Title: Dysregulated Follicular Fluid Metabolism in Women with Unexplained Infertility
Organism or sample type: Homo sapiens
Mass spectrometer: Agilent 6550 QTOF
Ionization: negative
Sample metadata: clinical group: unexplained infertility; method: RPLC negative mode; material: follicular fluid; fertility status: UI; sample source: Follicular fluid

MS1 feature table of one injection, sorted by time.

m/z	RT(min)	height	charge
170.8319	1.06	1.6e5	1
144.8685	1.06	1.3e5	-
146.8654	1.06	1.3e5	-
168.8348	1.06	9.9e4	-
128.8909	1.06	7.9e4	1
110.9745	1.06	5.4e4	-
148.8619	1.06	3.7e4	-
132.8850	1.06	3.4e4	-
154.8967	1.06	3.2e4	-
156.8940	1.06	2.3e4	-
176.8249	1.06	1.4e4	-
131.8883	1.06	8.6e3	-
141.8884	1.06	7.2e3	-
138.9188	1.06	6.8e3	-
140.9164	1.06	5.4e3	-
143.8860	1.06	5.3e3	-
210.9473	1.06	5.1e3	-
158.8921	1.06	4.7e3	-
164.9252	1.14	9.2e3	-
220.8053	1.14	5.3e3	-
216.8069	1.14	5.1e3	-
377.0839	1.18	1.0e5	1
112.9843	1.18	2.0e4	-
218.8064	1.18	7.1e3	-
195.0485	1.18	5.9e3	-
180.9872	1.18	4.9e3	-
129.0534	1.18	4.0e3	-
268.7988	1.24	1.6e4	-
128.0337	1.24	1.3e4	-
266.8012	1.24	9.5e3	-
270.7959	1.24	8.5e3	-
150.8845	1.24	6.3e3	-
284.7731	1.24	5.4e3	-
152.8818	1.24	5.3e3	-
210.8397	1.24	5.1e3	-
137.0240	1.24	5.1e3	-
208.8439	1.24	4.7e3	-
435.0403	1.24	4.4e3	-
237.0876	1.28	8.0e3	-
172.0598	1.30	7.5e3	-
